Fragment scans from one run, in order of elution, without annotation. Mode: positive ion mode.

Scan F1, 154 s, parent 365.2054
<123.080, 72>
<125.093, 74>
<140.106, 72>
<153.056, 74>
<165.062, 74>
<165.090, 81>
<197.078, 76>
<219.128, 86>
<234.127, 109>
<238.170, 81>
<280.133, 72>
<287.072, 97>
<321.045, 79>
<347.196, 190>
<348.186, 97>
<358.149, 76>
<363.195, 74>
<365.207, 1000>

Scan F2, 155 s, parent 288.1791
<95.085, 183>
<110.069, 177>
<123.082, 177>
<128.070, 229>
<129.075, 183>
<130.052, 251>
<144.106, 200>
<146.078, 211>
<154.129, 217>
<174.028, 194>
<174.077, 1000>
<195.106, 200>
<210.148, 194>
<243.173, 229>
<257.076, 183>
<269.190, 183>
<271.165, 246>
<288.181, 743>

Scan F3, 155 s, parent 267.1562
<86.092, 256>
<96.049, 282>
<113.058, 154>
<121.064, 222>
<125.096, 291>
<127.113, 239>
<159.131, 214>
<166.030, 239>
<180.115, 248>
<187.076, 342>
<209.162, 273>
<211.093, 154>
<223.024, 171>
<240.114, 188>
<249.143, 239>
<251.197, 273>
<253.078, 231>
<267.155, 1000>

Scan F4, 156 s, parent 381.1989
<118.094, 108>
<131.089, 102>
<139.050, 86>
<203.074, 89>
<217.083, 96>
<223.087, 105>
<226.104, 115>
<259.098, 134>
<277.128, 86>
<324.200, 96>
<336.203, 108>
<346.187, 127>
<361.177, 105>
<362.124, 102>
<363.190, 411>
<364.197, 156>
<379.190, 121>
<381.200, 1000>

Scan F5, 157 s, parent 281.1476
<97.017, 111>
<110.021, 96>
<121.036, 96>
<125.103, 115>
<139.050, 196>
<161.072, 107>
<164.009, 119>
<167.141, 93>
<181.086, 85>
<199.113, 104>
<209.058, 96>
<212.089, 85>
<251.175, 89>
<262.160, 104>
<264.178, 93>
<265.101, 85>
<265.149, 115>
<281.151, 1000>

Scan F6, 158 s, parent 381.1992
<107.087, 108>
<123.108, 127>
<133.108, 120>
<143.107, 131>
<164.081, 135>
<166.087, 151>
<174.104, 139>
<191.081, 116>
<192.089, 112>
<264.110, 112>
<301.163, 124>
<315.078, 120>
<343.114, 127>
<363.188, 147>
<364.206, 131>
<379.196, 135>
<379.243, 120>
<381.203, 1000>

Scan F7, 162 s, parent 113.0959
<95.082, 571>
<113.096, 1000>

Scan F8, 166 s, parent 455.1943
<122.063, 300>
<175.138, 318>
<176.093, 255>
<181.047, 264>
<207.030, 255>
<239.092, 436>
<250.131, 327>
<313.147, 255>
<319.162, 300>
<345.152, 436>
<346.145, 391>
<363.162, 563>
<375.054, 318>
<419.206, 291>
<435.244, 327>
<452.293, 291>
<453.253, 364>
<455.200, 1000>

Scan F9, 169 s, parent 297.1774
<109.108, 520>
<123.055, 720>
<135.117, 600>
<139.052, 580>
<161.097, 540>
<163.156, 720>
<173.068, 680>
<181.049, 540>
<181.070, 740>
<192.089, 540>
<195.106, 580>
<199.096, 1000>
<201.136, 560>
<235.181, 540>
<279.173, 1000>
<281.138, 580>
<281.175, 760>
<286.125, 840>

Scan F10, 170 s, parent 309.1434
<99.081, 49>
<121.044, 45>
<122.065, 56>
<139.050, 110>
<147.052, 58>
<156.101, 45>
<156.136, 63>
<157.088, 64>
<167.072, 47>
<181.086, 52>
<211.053, 49>
<244.111, 50>
<251.118, 58>
<258.077, 56>
<291.137, 75>
<291.170, 47>
<293.151, 49>
<309.144, 1000>

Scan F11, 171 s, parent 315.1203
<105.038, 317>
<109.092, 267>
<122.050, 242>
<123.082, 267>
<144.111, 225>
<149.059, 1000>
<157.138, 242>
<169.046, 225>
<178.102, 267>
<181.048, 233>
<185.085, 225>
<231.075, 300>
<237.103, 242>
<261.125, 542>
<268.067, 342>
<279.140, 242>
<297.151, 442>
<313.204, 250>

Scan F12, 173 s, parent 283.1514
<97.035, 204>
<112.991, 232>
<181.052, 352>
<183.107, 246>
<189.086, 218>
<190.106, 197>
<194.075, 239>
<195.073, 232>
<201.003, 218>
<218.015, 204>
<219.080, 211>
<231.090, 246>
<243.150, 246>
<248.147, 204>
<258.038, 225>
<266.148, 359>
<267.154, 239>
<283.149, 1000>

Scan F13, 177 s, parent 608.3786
<133.087, 297>
<177.114, 107>
<192.039, 137>
<235.123, 80>
<250.191, 102>
<267.158, 299>
<272.093, 87>
<292.184, 92>
<311.185, 97>
<323.190, 90>
<338.127, 80>
<353.221, 107>
<367.186, 112>
<367.219, 87>
<469.209, 97>
<591.362, 269>
<592.352, 254>
<608.385, 1000>

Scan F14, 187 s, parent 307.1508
<95.050, 109>
<101.056, 90>
<115.111, 90>
<121.064, 230>
<152.055, 97>
<163.102, 109>
<176.104, 75>
<194.092, 178>
<208.074, 122>
<227.166, 103>
<239.124, 112>
<274.875, 87>
<289.143, 150>
<289.202, 100>
<289.256, 90>
<291.193, 100>
<305.140, 100>
<307.150, 1000>

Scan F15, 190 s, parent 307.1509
<137.121, 210>
<149.124, 210>
<166.076, 266>
<167.086, 177>
<167.112, 234>
<175.148, 210>
<190.087, 185>
<204.975, 290>
<209.107, 282>
<229.060, 194>
<229.108, 250>
<235.177, 234>
<238.105, 242>
<255.896, 194>
<265.140, 185>
<285.051, 218>
<305.143, 210>
<307.150, 1000>

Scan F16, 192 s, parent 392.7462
<89.059, 590>
<133.085, 1000>
<145.062, 217>
<149.066, 217>
<149.097, 199>
<164.088, 255>
<174.109, 199>
<177.113, 280>
<190.062, 292>
<199.126, 217>
<212.153, 230>
<243.153, 217>
<262.151, 621>
<262.213, 205>
<283.180, 348>
<297.064, 224>
<384.238, 267>
<391.212, 528>

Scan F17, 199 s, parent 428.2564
<89.059, 1000>
<94.992, 177>
<124.082, 214>
<126.100, 163>
<131.075, 153>
<133.086, 935>
<144.078, 153>
<177.114, 563>
<181.086, 177>
<239.145, 205>
<265.163, 158>
<283.171, 246>
<314.078, 167>
<327.205, 251>
<376.927, 163>
<408.764, 172>
<421.217, 195>
<426.233, 237>

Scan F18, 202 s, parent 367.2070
<99.048, 99>
<117.098, 107>
<133.105, 102>
<183.093, 90>
<208.120, 90>
<233.111, 93>
<251.127, 240>
<287.085, 99>
<291.156, 110>
<293.136, 116>
<305.188, 104>
<309.162, 141>
<316.168, 93>
<322.155, 104>
<347.154, 102>
<365.135, 169>
<365.200, 441>
<367.207, 1000>

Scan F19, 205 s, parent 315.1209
<121.106, 291>
<148.808, 216>
<149.060, 761>
<150.064, 209>
<157.080, 202>
<197.002, 269>
<199.082, 470>
<227.085, 209>
<237.068, 254>
<237.089, 351>
<257.086, 269>
<277.168, 209>
<279.142, 1000>
<280.142, 284>
<287.133, 216>
<297.147, 313>
<313.083, 381>
<313.109, 216>

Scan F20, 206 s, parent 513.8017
<80.052, 361>
<89.055, 340>
<131.077, 371>
<133.085, 917>
<144.080, 443>
<145.086, 371>
<177.111, 897>
<216.793, 340>
<223.132, 423>
<226.122, 371>
<254.144, 340>
<264.168, 351>
<286.094, 381>
<318.218, 443>
<497.235, 392>
<505.298, 711>
<511.323, 423>
<513.805, 1000>

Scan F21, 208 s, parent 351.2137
<89.062, 976>
<97.078, 757>
<101.054, 805>
<123.108, 927>
<131.073, 683>
<151.111, 659>
<192.069, 951>
<193.155, 732>
<195.176, 805>
<211.064, 1000>
<239.179, 659>
<245.189, 757>
<254.099, 781>
<268.142, 781>
<315.216, 683>
<321.681, 976>
<334.160, 829>
<334.205, 805>

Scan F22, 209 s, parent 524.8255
<89.057, 372>
<124.080, 239>
<133.086, 1000>
<134.089, 383>
<177.111, 878>
<181.052, 605>
<188.102, 250>
<201.161, 244>
<210.114, 505>
<221.143, 333>
<249.093, 256>
<249.140, 244>
<265.164, 505>
<267.155, 389>
<327.205, 528>
<343.099, 333>
<423.043, 256>
<516.340, 261>

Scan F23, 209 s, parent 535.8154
<87.048, 488>
<89.063, 462>
<125.045, 438>
<133.085, 600>
<144.078, 425>
<174.031, 387>
<177.114, 1000>
<221.060, 387>
<224.091, 387>
<277.102, 587>
<295.162, 462>
<295.690, 438>
<323.135, 525>
<420.238, 425>
<471.779, 525>
<516.809, 413>
<517.341, 400>
<520.301, 425>

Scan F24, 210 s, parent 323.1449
<83.074, 232>
<109.059, 223>
<153.007, 223>
<154.060, 268>
<165.049, 232>
<183.137, 268>
<189.098, 312>
<193.114, 259>
<209.116, 214>
<219.146, 277>
<223.102, 286>
<245.121, 241>
<265.144, 250>
<287.169, 286>
<287.215, 259>
<289.155, 330>
<321.271, 312>
<323.146, 1000>

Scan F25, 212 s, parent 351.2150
<99.032, 181>
<99.080, 229>
<101.058, 139>
<123.042, 151>
<161.097, 181>
<178.119, 235>
<189.123, 145>
<191.074, 157>
<226.185, 169>
<235.125, 145>
<250.097, 211>
<272.181, 175>
<276.201, 235>
<307.151, 175>
<336.160, 145>
<337.135, 151>
<349.139, 169>
<351.210, 1000>

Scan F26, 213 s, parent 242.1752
<97.066, 203>
<102.064, 148>
<123.113, 219>
<127.039, 141>
<127.079, 180>
<129.058, 250>
<135.082, 188>
<183.099, 211>
<185.071, 227>
<191.137, 180>
<224.162, 195>
<225.147, 203>
<225.183, 148>
<226.052, 86>
<230.168, 148>
<242.177, 1000>

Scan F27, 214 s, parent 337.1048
<101.060, 172>
<116.070, 123>
<135.089, 201>
<158.078, 113>
<175.114, 162>
<181.123, 147>
<183.110, 206>
<200.142, 118>
<214.142, 147>
<219.024, 123>
<221.110, 113>
<241.059, 123>
<251.102, 147>
<285.182, 127>
<300.085, 127>
<321.170, 142>
<335.182, 225>
<337.107, 1000>

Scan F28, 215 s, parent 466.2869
<89.057, 648>
<147.103, 1000>
<156.078, 593>
<174.059, 685>
<181.083, 667>
<206.094, 704>
<206.119, 630>
<251.132, 593>
<251.155, 907>
<270.115, 667>
<272.910, 852>
<291.203, 667>
<297.105, 648>
<305.846, 685>
<308.121, 593>
<447.244, 852>
<464.143, 611>
<464.257, 667>

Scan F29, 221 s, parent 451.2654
<117.084, 201>
<133.096, 232>
<152.059, 222>
<156.098, 180>
<167.071, 175>
<177.112, 438>
<190.106, 180>
<212.127, 180>
<219.122, 186>
<221.137, 196>
<227.125, 227>
<245.148, 191>
<251.117, 165>
<333.163, 217>
<352.211, 165>
<417.204, 165>
<432.262, 289>
<451.264, 1000>

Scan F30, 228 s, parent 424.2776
<89.055, 139>
<99.042, 152>
<119.087, 139>
<120.078, 135>
<127.073, 135>
<145.100, 126>
<167.074, 122>
<175.120, 143>
<177.054, 152>
<180.990, 122>
<209.159, 187>
<241.087, 143>
<248.104, 130>
<275.129, 235>
<286.819, 178>
<378.275, 213>
<379.255, 283>
<424.281, 1000>

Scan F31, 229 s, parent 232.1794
<161.095, 240>
<188.140, 184>
<215.119, 192>
<215.127, 152>
<215.158, 256>
<217.105, 208>
<232.181, 1000>

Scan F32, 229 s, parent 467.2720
<91.051, 125>
<123.078, 109>
<130.040, 102>
<133.095, 99>
<137.096, 109>
<139.051, 217>
<151.069, 105>
<167.092, 105>
<181.086, 118>
<183.102, 99>
<233.148, 102>
<239.134, 179>
<251.112, 105>
<261.125, 105>
<361.140, 105>
<373.110, 125>
<465.253, 252>
<467.276, 1000>

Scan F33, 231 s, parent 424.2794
<111.077, 69>
<133.084, 84>
<153.090, 73>
<165.087, 69>
<175.138, 67>
<177.112, 60>
<178.089, 97>
<190.120, 64>
<210.084, 60>
<217.105, 94>
<308.108, 67>
<369.211, 67>
<378.270, 202>
<407.212, 60>
<408.204, 60>
<417.770, 71>
<422.264, 92>
<424.283, 1000>

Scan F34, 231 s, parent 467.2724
<139.050, 285>
<145.009, 205>
<151.079, 170>
<159.099, 155>
<200.154, 165>
<208.169, 175>
<211.145, 170>
<251.132, 205>
<295.121, 265>
<335.163, 155>
<343.195, 145>
<350.144, 160>
<411.243, 160>
<442.232, 185>
<447.223, 170>
<451.294, 195>
<465.250, 280>
<467.273, 1000>

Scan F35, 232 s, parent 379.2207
<101.056, 54>
<107.085, 121>
<111.037, 66>
<121.025, 83>
<126.098, 85>
<139.052, 157>
<167.102, 70>
<177.160, 60>
<240.092, 72>
<273.098, 70>
<316.228, 64>
<321.148, 64>
<335.181, 56>
<336.130, 76>
<360.190, 70>
<365.227, 68>
<377.254, 62>
<379.222, 1000>

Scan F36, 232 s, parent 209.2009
<103.050, 117>
<105.032, 117>
<109.100, 127>
<115.073, 107>
<123.102, 127>
<125.094, 171>
<135.115, 239>
<138.131, 122>
<149.061, 366>
<153.092, 117>
<163.115, 200>
<175.150, 122>
<181.091, 176>
<191.146, 176>
<192.177, 488>
<193.081, 176>
<193.180, 161>
<209.201, 1000>

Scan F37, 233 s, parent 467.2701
<93.068, 126>
<107.073, 102>
<109.102, 105>
<112.086, 119>
<140.057, 133>
<163.100, 119>
<173.115, 105>
<191.066, 109>
<218.097, 105>
<283.171, 126>
<293.208, 170>
<401.232, 119>
<417.221, 105>
<432.287, 119>
<449.267, 279>
<465.236, 133>
<465.273, 190>
<467.272, 1000>

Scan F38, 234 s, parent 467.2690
<85.067, 157>
<123.115, 127>
<139.051, 331>
<156.076, 131>
<165.091, 127>
<167.069, 144>
<175.079, 140>
<177.070, 169>
<189.117, 169>
<243.147, 131>
<247.045, 144>
<251.163, 225>
<267.152, 153>
<293.200, 127>
<303.088, 144>
<465.207, 250>
<465.252, 479>
<467.275, 1000>

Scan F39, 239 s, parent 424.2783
<110.072, 134>
<111.001, 74>
<166.084, 76>
<173.159, 92>
<183.115, 90>
<193.117, 78>
<208.097, 92>
<229.142, 145>
<274.113, 76>
<328.084, 78>
<351.255, 101>
<353.255, 81>
<370.265, 76>
<392.903, 101>
<407.208, 88>
<419.205, 83>
<422.258, 122>
<424.278, 1000>

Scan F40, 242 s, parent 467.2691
<121.016, 593>
<127.104, 574>
<129.088, 648>
<137.091, 611>
<139.046, 648>
<153.090, 593>
<173.120, 704>
<221.105, 556>
<223.150, 537>
<245.139, 537>
<251.126, 815>
<308.157, 574>
<309.165, 593>
<311.230, 556>
<312.152, 648>
<415.300, 574>
<430.301, 722>
<465.244, 1000>

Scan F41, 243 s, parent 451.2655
<123.082, 164>
<127.078, 164>
<139.051, 174>
<153.053, 169>
<156.081, 328>
<167.053, 179>
<184.133, 185>
<205.126, 190>
<227.132, 169>
<335.181, 584>
<335.692, 179>
<336.269, 169>
<393.226, 215>
<431.261, 200>
<433.277, 179>
<434.747, 200>
<449.260, 451>
<451.268, 1000>

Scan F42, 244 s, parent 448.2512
<111.048, 47>
<133.102, 89>
<139.050, 61>
<155.071, 255>
<155.140, 47>
<163.077, 44>
<164.106, 43>
<173.080, 71>
<217.106, 156>
<227.127, 100>
<243.120, 44>
<349.180, 48>
<389.175, 100>
<407.753, 46>
<413.220, 89>
<431.260, 77>
<433.208, 1000>
<434.208, 161>

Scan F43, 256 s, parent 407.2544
<91.054, 74>
<121.042, 97>
<139.052, 189>
<140.057, 89>
<141.072, 79>
<159.121, 74>
<173.130, 72>
<181.052, 74>
<182.066, 79>
<206.111, 102>
<284.084, 74>
<307.136, 84>
<388.286, 129>
<389.242, 79>
<390.237, 74>
<391.258, 107>
<395.683, 74>
<407.252, 1000>

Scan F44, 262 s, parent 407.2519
<83.048, 156>
<99.034, 152>
<173.096, 139>
<182.109, 127>
<204.129, 152>
<233.190, 123>
<267.177, 152>
<273.089, 176>
<276.178, 131>
<277.168, 188>
<291.197, 127>
<323.061, 131>
<324.239, 127>
<353.257, 160>
<354.262, 160>
<371.258, 213>
<389.366, 135>
<407.251, 1000>

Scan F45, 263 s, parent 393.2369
<95.085, 129>
<108.089, 111>
<120.093, 111>
<121.040, 100>
<139.049, 364>
<156.086, 111>
<169.098, 111>
<220.119, 107>
<235.128, 107>
<239.167, 125>
<253.059, 118>
<333.753, 104>
<373.217, 129>
<373.252, 136>
<375.158, 107>
<376.181, 111>
<391.248, 132>
<393.237, 1000>

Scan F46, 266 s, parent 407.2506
<94.068, 93>
<111.045, 128>
<119.085, 90>
<122.962, 90>
<137.132, 115>
<139.049, 234>
<140.028, 103>
<173.088, 93>
<199.135, 97>
<201.158, 118>
<229.142, 100>
<291.207, 97>
<333.204, 93>
<355.263, 218>
<378.700, 93>
<389.315, 100>
<405.223, 97>
<407.253, 1000>

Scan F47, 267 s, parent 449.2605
<93.068, 219>
<107.085, 247>
<144.104, 219>
<151.108, 219>
<153.058, 219>
<242.111, 212>
<291.217, 199>
<301.218, 192>
<325.064, 226>
<403.299, 199>
<407.234, 212>
<423.195, 192>
<430.283, 233>
<431.215, 199>
<432.221, 199>
<447.232, 199>
<447.273, 247>
<449.261, 1000>

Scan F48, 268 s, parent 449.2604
<91.058, 177>
<95.084, 171>
<139.051, 348>
<139.123, 201>
<165.989, 171>
<173.078, 152>
<183.104, 159>
<201.133, 207>
<233.081, 256>
<247.070, 219>
<262.111, 165>
<263.172, 195>
<300.976, 165>
<302.010, 165>
<351.216, 159>
<367.072, 189>
<447.237, 287>
<449.261, 1000>

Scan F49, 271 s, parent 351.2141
<85.064, 229>
<125.094, 237>
<161.094, 195>
<193.120, 229>
<195.134, 220>
<214.160, 280>
<249.058, 237>
<251.124, 229>
<274.183, 280>
<281.104, 195>
<291.245, 212>
<293.219, 212>
<317.146, 280>
<317.210, 203>
<327.151, 271>
<335.218, 390>
<349.201, 1000>
<351.209, 695>

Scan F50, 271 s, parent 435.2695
<99.044, 193>
<139.053, 207>
<163.072, 262>
<167.071, 200>
<184.070, 193>
<211.067, 228>
<215.128, 207>
<227.133, 297>
<265.163, 214>
<266.153, 193>
<273.122, 200>
<283.145, 207>
<298.174, 207>
<416.271, 221>
<417.270, 248>
<433.108, 207>
<433.259, 552>
<435.272, 1000>

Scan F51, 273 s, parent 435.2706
<101.062, 151>
<109.102, 177>
<149.132, 177>
<157.093, 172>
<163.069, 172>
<182.154, 167>
<183.107, 177>
<193.117, 172>
<209.118, 156>
<233.096, 167>
<236.097, 204>
<347.184, 194>
<399.238, 226>
<415.225, 156>
<417.219, 258>
<418.271, 204>
<433.271, 328>
<435.272, 1000>

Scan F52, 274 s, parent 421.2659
<121.042, 89>
<147.117, 86>
<153.088, 81>
<169.059, 83>
<183.107, 92>
<183.174, 83>
<206.085, 81>
<208.109, 92>
<209.156, 97>
<211.096, 125>
<217.139, 92>
<240.232, 1000>
<283.081, 86>
<383.256, 83>
<389.264, 122>
<403.265, 86>
<404.305, 86>
<419.239, 294>

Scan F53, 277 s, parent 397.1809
<111.083, 93>
<151.120, 85>
<161.079, 90>
<187.046, 85>
<192.105, 71>
<209.106, 90>
<221.154, 90>
<227.123, 69>
<301.186, 98>
<310.127, 77>
<343.297, 69>
<377.256, 82>
<377.286, 69>
<379.273, 79>
<381.250, 138>
<382.234, 77>
<395.281, 71>
<397.184, 1000>

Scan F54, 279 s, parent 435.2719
<113.058, 164>
<135.115, 120>
<157.100, 116>
<227.143, 151>
<227.161, 133>
<241.133, 147>
<273.164, 120>
<277.181, 138>
<307.339, 116>
<337.171, 182>
<347.239, 120>
<377.159, 133>
<391.286, 129>
<415.251, 116>
<415.283, 120>
<420.314, 120>
<433.256, 244>
<435.274, 1000>

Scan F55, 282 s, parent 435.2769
<139.050, 124>
<141.129, 116>
<143.109, 151>
<153.053, 124>
<227.128, 185>
<235.018, 104>
<262.149, 104>
<273.036, 108>
<293.133, 104>
<311.097, 127>
<314.174, 108>
<388.180, 112>
<398.262, 112>
<399.234, 189>
<411.146, 131>
<416.229, 112>
<433.257, 232>
<435.274, 1000>

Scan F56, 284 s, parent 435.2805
<121.039, 79>
<121.095, 94>
<125.094, 115>
<139.049, 216>
<155.107, 94>
<187.090, 77>
<207.112, 72>
<227.139, 75>
<269.160, 79>
<280.240, 72>
<291.112, 75>
<332.685, 101>
<397.213, 89>
<416.224, 84>
<417.266, 137>
<433.252, 125>
<433.286, 132>
<435.282, 1000>

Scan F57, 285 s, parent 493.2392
<95.091, 125>
<153.098, 118>
<173.126, 118>
<180.072, 129>
<209.122, 137>
<211.130, 118>
<211.171, 118>
<217.119, 137>
<231.084, 148>
<302.239, 125>
<305.091, 125>
<308.100, 133>
<415.230, 133>
<458.302, 125>
<477.310, 118>
<484.747, 114>
<491.250, 156>
<493.242, 1000>

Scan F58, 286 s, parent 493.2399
<80.045, 607>
<107.091, 607>
<110.065, 571>
<121.060, 589>
<127.113, 732>
<139.052, 1000>
<169.072, 536>
<199.056, 571>
<208.132, 518>
<267.190, 536>
<295.135, 768>
<353.195, 554>
<366.103, 696>
<443.266, 571>
<473.362, 589>
<487.236, 554>
<490.433, 625>
<491.304, 946>

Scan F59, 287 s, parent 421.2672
<95.048, 132>
<121.043, 259>
<129.056, 146>
<139.051, 205>
<141.091, 155>
<165.130, 132>
<173.117, 168>
<176.106, 155>
<177.099, 136>
<196.120, 136>
<294.160, 127>
<307.136, 132>
<319.145, 150>
<385.270, 141>
<393.214, 132>
<404.268, 168>
<419.239, 155>
<421.267, 1000>

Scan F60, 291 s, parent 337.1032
<99.076, 364>
<131.084, 493>
<151.113, 429>
<161.115, 286>
<164.070, 403>
<195.101, 377>
<210.972, 286>
<225.129, 312>
<233.154, 234>
<253.139, 312>
<253.199, 415>
<262.220, 312>
<282.201, 273>
<289.131, 247>
<320.195, 364>
<323.326, 299>
<335.163, 390>
<335.218, 1000>

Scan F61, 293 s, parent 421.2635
<97.062, 389>
<139.051, 1000>
<159.104, 376>
<165.123, 338>
<169.103, 389>
<205.066, 454>
<209.116, 480>
<209.150, 506>
<211.145, 428>
<222.115, 467>
<231.151, 351>
<235.083, 480>
<312.116, 338>
<327.158, 428>
<411.211, 480>
<413.714, 558>
<419.246, 402>
<419.284, 480>

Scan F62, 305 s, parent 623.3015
<159.098, 76>
<209.080, 120>
<227.126, 67>
<307.108, 76>
<307.153, 88>
<343.184, 72>
<411.283, 69>
<413.211, 103>
<419.255, 82>
<421.253, 74>
<435.203, 97>
<437.220, 97>
<469.268, 72>
<586.326, 74>
<606.381, 84>
<620.331, 78>
<621.368, 175>
<623.302, 1000>

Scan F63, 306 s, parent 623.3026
<127.111, 84>
<158.098, 89>
<209.076, 256>
<210.086, 86>
<221.116, 106>
<231.122, 97>
<233.130, 95>
<235.132, 86>
<309.182, 109>
<312.320, 92>
<328.204, 97>
<435.188, 195>
<437.219, 86>
<482.317, 95>
<539.152, 86>
<620.351, 86>
<621.373, 125>
<623.303, 1000>

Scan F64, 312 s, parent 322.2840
<95.061, 269>
<95.081, 205>
<97.064, 158>
<97.104, 181>
<112.086, 164>
<189.108, 158>
<227.061, 444>
<235.040, 175>
<245.069, 567>
<248.207, 158>
<263.118, 129>
<264.049, 246>
<285.196, 187>
<286.162, 123>
<294.229, 175>
<301.093, 164>
<303.233, 146>
<322.285, 1000>

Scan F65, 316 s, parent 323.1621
<95.060, 744>
<112.085, 638>
<121.099, 681>
<127.075, 574>
<147.076, 617>
<152.101, 574>
<161.135, 681>
<175.083, 766>
<185.101, 702>
<207.079, 553>
<235.079, 702>
<247.123, 936>
<253.084, 638>
<256.084, 553>
<259.169, 1000>
<287.227, 851>
<303.243, 574>
<321.120, 574>

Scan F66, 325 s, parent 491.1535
<149.060, 306>
<149.095, 212>
<150.060, 177>
<160.991, 177>
<162.087, 188>
<179.180, 171>
<190.131, 165>
<211.145, 200>
<235.168, 229>
<249.029, 171>
<268.057, 188>
<334.093, 1000>
<335.088, 382>
<353.075, 200>
<356.195, 177>
<371.076, 282>
<471.255, 171>
<473.176, 188>

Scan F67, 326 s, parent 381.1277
<112.072, 213>
<119.087, 205>
<129.101, 238>
<149.132, 213>
<155.110, 246>
<162.100, 229>
<175.104, 402>
<217.146, 197>
<224.147, 197>
<245.067, 205>
<292.170, 262>
<299.200, 287>
<363.259, 221>
<370.188, 271>
<377.144, 254>
<379.209, 205>
<379.239, 213>
<381.133, 1000>

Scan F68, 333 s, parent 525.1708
<99.074, 89>
<107.085, 92>
<123.111, 76>
<125.101, 87>
<195.131, 89>
<201.155, 87>
<222.160, 76>
<301.163, 73>
<308.195, 95>
<355.193, 84>
<360.276, 127>
<440.538, 95>
<444.698, 76>
<450.356, 89>
<489.347, 76>
<507.237, 87>
<523.328, 76>
<525.172, 1000>

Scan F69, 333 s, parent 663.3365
<99.028, 96>
<105.088, 78>
<143.104, 72>
<184.081, 76>
<223.096, 83>
<249.113, 78>
<314.171, 76>
<341.269, 74>
<391.145, 74>
<437.210, 139>
<457.237, 87>
<475.234, 94>
<514.290, 74>
<629.415, 74>
<636.369, 78>
<643.348, 80>
<661.428, 117>
<663.333, 1000>

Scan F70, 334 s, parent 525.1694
<99.042, 128>
<143.109, 172>
<164.152, 137>
<165.136, 167>
<173.091, 128>
<199.147, 163>
<255.215, 159>
<263.199, 251>
<269.200, 137>
<331.180, 141>
<337.655, 159>
<361.284, 141>
<381.197, 163>
<489.313, 132>
<507.330, 282>
<509.379, 207>
<523.324, 220>
<525.171, 1000>

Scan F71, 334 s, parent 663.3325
<149.098, 83>
<189.110, 96>
<193.131, 89>
<207.111, 80>
<239.171, 75>
<249.113, 241>
<263.237, 105>
<281.135, 91>
<321.160, 78>
<324.186, 105>
<338.281, 78>
<372.222, 78>
<438.229, 83>
<454.342, 78>
<475.217, 110>
<626.351, 89>
<648.423, 80>
<663.333, 1000>

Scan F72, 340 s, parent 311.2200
<85.098, 591>
<91.052, 591>
<99.113, 591>
<107.032, 1000>
<109.092, 614>
<111.119, 818>
<121.101, 591>
<127.154, 568>
<197.148, 455>
<199.040, 455>
<207.168, 523>
<247.204, 614>
<265.114, 773>
<293.204, 932>
<293.237, 614>
<294.212, 523>
<295.178, 614>
<297.140, 432>

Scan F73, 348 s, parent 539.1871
<117.094, 201>
<125.098, 429>
<144.116, 188>
<156.099, 181>
<164.152, 181>
<177.120, 195>
<219.110, 195>
<221.116, 181>
<222.190, 221>
<224.132, 221>
<231.172, 201>
<255.132, 215>
<269.134, 195>
<337.102, 195>
<340.144, 295>
<479.365, 201>
<498.471, 228>
<539.186, 1000>

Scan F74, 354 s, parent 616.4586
<133.084, 161>
<213.111, 141>
<221.089, 141>
<221.137, 132>
<227.126, 190>
<239.118, 136>
<254.147, 136>
<255.148, 136>
<271.157, 124>
<309.204, 128>
<374.195, 136>
<375.267, 124>
<459.219, 128>
<495.270, 132>
<565.348, 231>
<599.434, 285>
<601.438, 132>
<616.462, 1000>

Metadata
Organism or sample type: Homo sapiens
MS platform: maXis
Preparation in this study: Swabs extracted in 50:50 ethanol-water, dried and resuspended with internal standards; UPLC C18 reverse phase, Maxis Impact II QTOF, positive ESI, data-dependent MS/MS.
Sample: time: Week 12; method: reverse phase C18, positive ESI, Maxis Impact II; material: skin swab, armpit; clinical group: healthy
Dataset: Lululemon clothes study
